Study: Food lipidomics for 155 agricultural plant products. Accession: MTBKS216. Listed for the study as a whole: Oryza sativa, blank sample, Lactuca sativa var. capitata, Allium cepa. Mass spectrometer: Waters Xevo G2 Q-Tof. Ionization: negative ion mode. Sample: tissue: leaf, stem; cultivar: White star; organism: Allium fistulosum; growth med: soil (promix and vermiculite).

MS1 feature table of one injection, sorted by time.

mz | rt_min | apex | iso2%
132.8689 | 0.84 | 3.7e2 | -
142.8848 | 0.84 | 3.2e2 | -
206.9723 | 0.85 | 5.0e2 | -
109.0399 | 0.85 | 7.4e2 | -
178.9794 | 0.85 | 6.1e2 | -
669.4407 | 0.85 | 2.9e2 | -
123.0543 | 0.85 | 2.2e2 | -
341.0471 | 0.86 | 3.0e2 | -
256.9589 | 0.86 | 2.8e2 | -
197.8127 | 0.86 | 7.0e2 | -
162.8393 | 0.86 | 5.1e2 | -
303.9377 | 0.87 | 3.9e2 | -
187.8634 | 0.87 | 3.1e2 | -
259.8181 | 0.87 | 3.7e2 | -
840.4015 | 0.88 | 2.0e2 | -
127.8719 | 0.89 | 3.7e2 | -
305.9359 | 0.89 | 2.0e2 | -
341.0499 | 0.90 | 2.7e2 | -
299.8664 | 0.90 | 2.0e2 | -
291.2001 | 0.90 | 1.9e2 | -
100.9349 | 0.91 | 4.0e2 | -
144.8841 | 0.91 | 2.7e2 | -
781.4051 | 0.91 | 2.1e2 | -
206.9747 | 0.92 | 2.9e2 | -
158.9772 | 0.92 | 3.1e2 | -
106.0410 | 0.92 | 2.1e2 | -
160.8417 | 0.93 | 5.2e2 | -
263.8928 | 0.93 | 2.6e2 | -
265.1494 | 0.93 | 8.1e2 | -
195.8136 | 0.93 | 3.9e2 | -
255.8183 | 0.93 | 3.0e2 | -
197.8108 | 0.94 | 4.1e2 | -
137.0086 | 0.94 | 4.0e2 | -
257.8163 | 0.94 | 3.0e2 | -
240.0751 | 0.94 | 2.2e2 | -
148.0517 | 0.94 | 2.5e2 | -
222.8434 | 0.94 | 2.1e2 | -
132.8697 | 0.95 | 4.9e2 | -
178.9791 | 0.95 | 2.8e2 | -
263.8880 | 0.96 | 2.6e2 | -
182.9555 | 0.96 | 3.0e2 | -
320.7194 | 0.96 | 6.1e2 | -
195.8098 | 0.96 | 3.9e2 | -
134.8676 | 0.97 | 4.4e2 | -
252.9939 | 0.98 | 3.0e2 | -
162.8374 | 0.98 | 3.8e2 | -
322.7096 | 0.98 | 3.8e2 | -
106.0418 | 0.99 | 3.1e2 | -
162.8420 | 0.99 | 3.2e2 | -
100.9358 | 1.00 | 6.2e2 | -
313.9675 | 1.00 | 3.0e2 | -
441.1382 | 1.00 | 2.4e2 | -
253.0020 | 1.01 | 2.7e2 | -
125.8764 | 1.01 | 2.5e2 | -
361.2740 | 1.01 | 3.4e2 | -
160.8447 | 1.01 | 3.2e2 | -
197.8078 | 1.01 | 2.6e2 | -
669.4485 | 1.02 | 3.7e2 | -
146.9676 | 1.02 | 3.2e2 | -
182.8416 | 1.02 | 2.6e2 | -
109.0430 | 1.03 | 7.3e2 | -
255.8245 | 1.03 | 3.3e2 | -
352.2430 | 1.03 | 3.7e2 | -
144.8820 | 1.03 | 3.6e2 | -
206.9715 | 1.03 | 3.6e2 | -
102.9499 | 1.03 | 2.9e2 | -
930.4602 | 1.03 | 2.4e2 | -
210.9504 | 1.04 | 5.7e2 | -
350.2465 | 1.05 | 4.4e2 | -
134.8677 | 1.05 | 2.9e2 | -
303.9299 | 1.05 | 2.7e2 | -
263.8908 | 1.06 | 2.4e2 | -
439.1348 | 1.06 | 2.1e2 | -
160.8417 | 1.07 | 2.3e2 | -
783.4194 | 1.07 | 4.9e2 | -
223.8368 | 1.08 | 2.5e2 | -
252.9956 | 1.08 | 3.0e2 | -
295.0404 | 1.09 | 2.1e2 | -
210.9458 | 1.10 | 6.4e2 | -
360.2689 | 1.10 | 4.9e2 | -
279.8562 | 1.10 | 2.2e2 | -
322.7169 | 1.10 | 3.2e2 | -
178.9782 | 1.10 | 2.9e2 | -
182.8345 | 1.11 | 4.3e2 | -
134.8598 | 1.11 | 3.8e2 | -
320.7112 | 1.11 | 3.8e2 | -
197.8097 | 1.11 | 3.5e2 | -
299.8611 | 1.11 | 1.9e2 | -
318.7264 | 1.12 | 2.4e2 | -
137.0092 | 1.12 | 2.2e2 | -
261.8925 | 1.13 | 6.6e2 | -
125.8714 | 1.13 | 2.6e2 | -
257.8156 | 1.13 | 4.0e2 | -
127.8687 | 1.13 | 2.4e2 | -
309.1774 | 1.14 | 3.5e2 | -
913.5124 | 1.14 | 2.2e2 | -
255.8198 | 1.14 | 5.4e2 | -
223.8398 | 1.14 | 2.8e2 | -
187.8610 | 1.15 | 2.5e2 | -
123.0574 | 1.15 | 3.4e2 | -
197.8080 | 1.15 | 5.0e2 | -
252.9942 | 1.16 | 3.6e2 | -
256.9556 | 1.16 | 2.0e2 | -
106.0398 | 1.16 | 3.8e2 | -
137.0086 | 1.16 | 2.9e2 | -
341.0461 | 1.16 | 2.7e2 | -
265.8862 | 1.16 | 2.2e2 | -
160.8433 | 1.17 | 3.7e2 | -
257.8185 | 1.17 | 4.6e2 | -
305.9402 | 1.17 | 2.4e2 | -
263.8898 | 1.18 | 4.5e2 | -
353.1971 | 1.18 | 5.0e2 | -
144.8812 | 1.19 | 3.3e2 | -
134.8670 | 1.19 | 2.1e2 | -
341.0522 | 1.20 | 2.3e2 | -
324.7113 | 1.20 | 2.2e2 | -
125.8730 | 1.20 | 2.5e2 | -
132.8690 | 1.21 | 3.1e2 | -
162.8399 | 1.21 | 2.7e2 | -
109.0380 | 1.22 | 6.2e2 | -
320.7183 | 1.22 | 5.6e2 | -
322.7138 | 1.22 | 5.5e2 | -
158.9742 | 1.22 | 4.5e2 | -
134.8636 | 1.22 | 3.6e2 | -
206.9753 | 1.22 | 2.7e2 | -
178.9781 | 1.22 | 2.7e2 | -
324.7161 | 1.22 | 2.2e2 | -
721.3719 | 1.22 | 3.2e2 | -
255.8190 | 1.23 | 3.2e2 | -
136.0516 | 1.23 | 2.2e2 | -
671.4636 | 1.23 | 2.2e2 | -
197.8064 | 1.23 | 5.9e2 | -
210.9473 | 1.23 | 7.6e2 | -
399.9222 | 1.23 | 2.1e2 | -
1075.5434 | 1.24 | 6.2e2 | -
303.9350 | 1.24 | 4.0e2 | -
1029.5339 | 1.24 | 3.8e2 | -
1065.5160 | 1.24 | 2.8e2 | -
160.8395 | 1.24 | 3.5e2 | -
206.9709 | 1.24 | 3.5e2 | -
1065.4945 | 1.25 | 3.3e2 | -
132.8632 | 1.25 | 2.1e2 | -
241.2127 | 1.25 | 5.4e2 | -
167.8773 | 1.26 | 2.1e2 | -
210.9507 | 1.26 | 8.3e2 | -
297.8671 | 1.26 | 3.4e2 | -
1050.5289 | 1.26 | 2.8e2 | -
221.8422 | 1.27 | 8.4e2 | -
160.8419 | 1.27 | 2.7e2 | -
142.8795 | 1.27 | 2.7e2 | -
1060.5527 | 1.27 | 8.3e2 | -
324.7109 | 1.28 | 2.8e2 | -
1076.5311 | 1.28 | 6.6e2 | -
1093.5506 | 1.28 | 2.9e2 | -
195.8131 | 1.28 | 2.3e2 | -
1015.5438 | 1.28 | 2.0e2 | -
109.0356 | 1.29 | 6.5e2 | -
1075.5332 | 1.29 | 5.0e2 | -
132.8684 | 1.29 | 2.6e2 | -
1014.5292 | 1.29 | 2.5e2 | -
206.9728 | 1.30 | 4.3e2 | -
144.8792 | 1.30 | 3.2e2 | -
1062.5477 | 1.30 | 2.5e2 | -
669.4447 | 1.30 | 2.3e2 | -
905.4407 | 1.30 | 2.2e2 | -
194.0800 | 1.30 | 2.1e2 | -
1013.5353 | 1.31 | 4.5e2 | -
178.9750 | 1.31 | 2.5e2 | -
144.9231 | 1.31 | 2.4e2 | -
252.9961 | 1.31 | 2.8e2 | -
107.0253 | 1.31 | 2.5e2 | -
134.8635 | 1.31 | 2.5e2 | -
1111.5114 | 1.32 | 2.7e2 | -
158.9727 | 1.32 | 6.1e2 | -
320.7086 | 1.32 | 5.0e2 | -
257.8217 | 1.32 | 4.7e2 | -
341.0551 | 1.32 | 4.2e2 | -
124.0490 | 1.33 | 3.7e2 | -
299.0027 | 1.33 | 3.7e2 | -
106.0402 | 1.33 | 2.7e2 | -
210.9484 | 1.34 | 5.8e2 | -
322.7120 | 1.34 | 5.3e2 | -
965.4333 | 1.34 | 3.0e2 | -
475.2746 | 1.34 | 2.8e2 | -
1051.5139 | 1.34 | 4.5e2 | -
669.4497 | 1.34 | 2.7e2 | -
906.4532 | 1.34 | 2.1e2 | -
474.2635 | 1.35 | 8.2e2 | -
160.8411 | 1.35 | 2.5e2 | -
932.4849 | 1.35 | 2.4e2 | -
929.4851 | 1.35 | 3.7e2 | -
158.9776 | 1.36 | 5.3e2 | -
261.8939 | 1.36 | 3.5e2 | -
168.9881 | 1.36 | 2.2e2 | -
905.4586 | 1.36 | 6.4e2 | -
917.4646 | 1.36 | 2.0e2 | -
123.0533 | 1.36 | 2.2e2 | -
904.4547 | 1.37 | 6.7e2 | -
965.4551 | 1.37 | 5.4e2 | -
953.5074 | 1.37 | 4.0e2 | -
263.8899 | 1.37 | 3.4e2 | -
134.8651 | 1.37 | 1.9e2 | -
900.4674 | 1.37 | 6.1e2 | -
132.8645 | 1.37 | 2.4e2 | -
951.5143 | 1.37 | 2.0e2 | -
1027.4674 | 1.38 | 3.0e2 | -
507.2817 | 1.38 | 3.8e2 | -
562.3120 | 1.38 | 3.7e2 | -
691.4340 | 1.38 | 2.0e2 | -
889.4427 | 1.39 | 2.8e2 | -
299.8650 | 1.39 | 2.7e2 | -
169.8733 | 1.39 | 2.2e2 | -
210.9485 | 1.39 | 3.6e2 | -
257.8164 | 1.40 | 6.7e2 | -
178.9754 | 1.41 | 2.4e2 | -
904.4450 | 1.41 | 4.0e2 | -
142.8822 | 1.42 | 3.4e2 | -
324.7185 | 1.42 | 3.0e2 | -
293.1814 | 1.43 | 7.5e2 | -
144.8801 | 1.43 | 3.4e2 | -
206.9736 | 1.43 | 2.4e2 | -
132.8707 | 1.43 | 3.3e2 | -
899.4619 | 1.44 | 5.9e2 | -
297.8700 | 1.44 | 3.7e2 | -
299.8731 | 1.44 | 2.2e2 | -
320.7223 | 1.44 | 6.6e2 | -
158.9755 | 1.44 | 3.2e2 | -
914.4977 | 1.44 | 2.4e2 | -
767.4211 | 1.45 | 5.2e2 | -
150.0679 | 1.46 | 5.0e2 | -
132.8649 | 1.46 | 4.4e2 | -
160.8421 | 1.46 | 2.8e2 | -
134.8657 | 1.46 | 4.9e2 | -
768.4231 | 1.46 | 2.2e2 | -
305.9381 | 1.46 | 2.1e2 | -
261.8947 | 1.47 | 5.6e2 | -
549.2834 | 1.47 | 4.1e2 | -
178.9769 | 1.47 | 2.1e2 | -
257.8169 | 1.48 | 5.5e2 | -
255.8211 | 1.48 | 5.3e2 | -
362.2900 | 1.48 | 4.0e2 | -
303.9408 | 1.48 | 2.4e2 | -
162.8396 | 1.48 | 3.0e2 | -
160.8387 | 1.48 | 2.7e2 | -
261.8892 | 1.49 | 4.2e2 | -
144.8836 | 1.49 | 8.0e2 | -
513.3034 | 1.49 | 6.5e2 | -
669.4520 | 1.50 | 3.2e2 | -
199.8072 | 1.50 | 1.9e2 | -
160.8419 | 1.50 | 3.5e2 | -
549.2861 | 1.51 | 4.7e2 | -
514.3050 | 1.51 | 4.1e2 | -
158.9739 | 1.51 | 5.3e2 | -
305.9317 | 1.52 | 2.3e2 | -
671.4706 | 1.52 | 1.9e2 | -
322.7165 | 1.53 | 5.2e2 | -
197.8072 | 1.53 | 4.6e2 | -
162.8359 | 1.53 | 4.2e2 | -
158.9779 | 1.53 | 3.9e2 | -
106.0400 | 1.53 | 2.9e2 | -
187.9456 | 1.53 | 2.1e2 | -
263.8915 | 1.53 | 3.7e2 | -
320.7153 | 1.53 | 4.5e2 | -
182.8343 | 1.54 | 1.9e2 | -
210.9490 | 1.55 | 5.8e2 | -
195.8153 | 1.56 | 4.4e2 | -
695.4410 | 1.56 | 3.7e2 | -
123.0510 | 1.56 | 2.9e2 | -
142.8839 | 1.56 | 2.7e2 | -
483.2700 | 1.57 | 3.5e2 | -
666.0576 | 1.57 | 4.3e2 | -
504.3114 | 1.57 | 2.6e2 | -
447.2542 | 1.57 | 2.3e2 | -
109.0402 | 1.58 | 7.1e2 | -
297.8649 | 1.58 | 5.3e2 | -
671.4573 | 1.58 | 5.2e2 | -
257.8176 | 1.58 | 4.6e2 | -
322.7096 | 1.58 | 4.3e2 | -
206.9710 | 1.58 | 3.6e2 | -
616.2915 | 1.59 | 2.6e2 | -
576.2092 | 1.59 | 3.3e2 | -
178.9770 | 1.60 | 3.2e2 | -
137.0319 | 1.60 | 2.3e2 | -
106.0430 | 1.60 | 2.0e2 | -
162.8407 | 1.60 | 4.2e2 | -
160.8373 | 1.60 | 3.0e2 | -
447.2451 | 1.60 | 2.5e2 | -
297.8697 | 1.61 | 3.0e2 | -
144.8804 | 1.61 | 2.4e2 | -
160.8439 | 1.61 | 3.5e2 | -
199.8087 | 1.61 | 3.2e2 | -
101.9302 | 1.61 | 1.9e2 | -
566.3366 | 1.61 | 2.7e2 | -
109.0413 | 1.63 | 5.7e2 | -
206.9731 | 1.63 | 5.4e2 | -
261.8946 | 1.63 | 5.1e2 | -
195.8111 | 1.64 | 5.4e2 | -
110.0353 | 1.64 | 4.4e2 | -
187.9420 | 1.64 | 4.1e2 | -
137.0112 | 1.65 | 3.7e2 | -
106.0376 | 1.65 | 3.3e2 | -
199.8031 | 1.65 | 3.0e2 | -
697.4851 | 1.65 | 2.0e2 | -
695.4790 | 1.66 | 2.0e2 | -
322.7144 | 1.66 | 4.2e2 | -
178.9771 | 1.66 | 3.1e2 | -
197.8076 | 1.67 | 6.9e2 | -
565.3439 | 1.67 | 5.1e2 | -
320.7159 | 1.68 | 3.8e2 | -
299.8642 | 1.68 | 3.4e2 | -
315.8354 | 1.68 | 2.6e2 | -
297.8689 | 1.69 | 2.6e2 | -
199.8074 | 1.69 | 2.0e2 | -
504.3025 | 1.69 | 3.8e2 | -
174.9586 | 1.69 | 2.0e2 | -
477.2773 | 1.70 | 3.9e2 | -
206.9732 | 1.70 | 3.9e2 | -
160.8401 | 1.70 | 3.7e2 | -
142.8819 | 1.70 | 2.1e2 | -
124.0479 | 1.70 | 2.0e2 | -
137.0113 | 1.70 | 4.0e2 | -
187.8579 | 1.70 | 2.8e2 | -
257.8193 | 1.70 | 4.2e2 | -
106.0389 | 1.71 | 5.7e2 | -
303.9367 | 1.71 | 4.1e2 | -
109.0427 | 1.72 | 4.7e2 | -
322.7120 | 1.72 | 4.7e2 | -
669.4550 | 1.72 | 5.3e2 | -
159.9788 | 1.72 | 2.9e2 | -
324.7168 | 1.72 | 2.2e2 | -
160.8416 | 1.74 | 5.0e2 | -
144.8812 | 1.74 | 2.5e2 | -
195.8120 | 1.74 | 5.9e2 | -
263.8899 | 1.75 | 4.3e2 | -
259.8175 | 1.75 | 1.9e2 | -
257.8220 | 1.77 | 4.4e2 | -
162.8383 | 1.77 | 4.3e2 | -
322.7181 | 1.80 | 5.9e2 | -
648.1313 | 1.80 | 2.2e2 | -
261.8975 | 1.81 | 4.2e2 | -
561.3267 | 1.81 | 2.9e2 | -
197.8114 | 1.83 | 3.7e2 | -
297.8699 | 1.83 | 3.6e2 | -
127.0549 | 1.83 | 2.1e2 | -
132.8672 | 1.83 | 2.1e2 | -
256.9650 | 1.83 | 2.1e2 | -
869.4694 | 1.84 | 2.3e2 | -
263.8972 | 1.84 | 5.5e2 | -
255.8214 | 1.84 | 5.0e2 | -
716.3818 | 1.84 | 4.6e2 | -
210.9523 | 1.84 | 3.2e2 | -
305.9418 | 1.84 | 3.0e2 | -
324.7133 | 1.84 | 2.7e2 | -
257.8176 | 1.85 | 4.0e2 | -
195.8083 | 1.85 | 3.9e2 | -
322.7143 | 1.86 | 4.0e2 | -
669.4459 | 1.86 | 3.7e2 | -
671.4574 | 1.86 | 2.6e2 | -
144.8792 | 1.86 | 2.3e2 | -
158.9762 | 1.86 | 6.8e2 | -
259.8176 | 1.86 | 3.0e2 | -
694.4466 | 1.87 | 2.1e2 | -
134.8649 | 1.87 | 2.4e2 | -
297.8708 | 1.88 | 4.4e2 | -
174.9533 | 1.88 | 2.3e2 | -
106.0419 | 1.88 | 2.6e2 | -
541.3385 | 1.89 | 5.1e2 | -
142.8802 | 1.90 | 4.8e2 | -
257.8204 | 1.90 | 4.8e2 | -
199.8048 | 1.90 | 3.4e2 | -
162.8336 | 1.90 | 2.6e2 | -
339.9127 | 1.90 | 2.6e2 | -
169.8746 | 1.90 | 2.4e2 | -
695.4672 | 1.91 | 2.1e2 | -
137.0105 | 1.92 | 3.3e2 | -
223.8391 | 1.92 | 2.9e2 | -
299.8679 | 1.92 | 2.8e2 | -
134.8647 | 1.92 | 2.2e2 | -
320.7193 | 1.92 | 4.4e2 | -
691.4336 | 1.92 | 3.3e2 | -
341.0472 | 1.92 | 2.6e2 | -
255.8217 | 1.93 | 6.0e2 | -
259.8182 | 1.93 | 3.6e2 | -
552.1949 | 1.93 | 2.7e2 | -
252.9928 | 1.93 | 2.2e2 | -
210.9483 | 1.94 | 4.1e2 | -
144.8851 | 1.94 | 2.1e2 | -
155.8666 | 1.94 | 2.0e2 | -
263.8886 | 1.95 | 6.0e2 | -
322.7155 | 1.95 | 4.2e2 | -
197.8082 | 1.95 | 6.9e2 | -
160.8424 | 1.95 | 2.8e2 | -
195.8104 | 1.95 | 4.8e2 | -
261.8925 | 1.96 | 5.8e2 | -
691.4202 | 1.96 | 2.9e2 | -
478.2877 | 1.96 | 2.7e2 | -
142.8783 | 1.96 | 2.0e2 | -
669.4602 | 1.97 | 3.3e2 | -
669.4427 | 1.97 | 5.1e2 | -
320.7131 | 1.97 | 4.9e2 | -
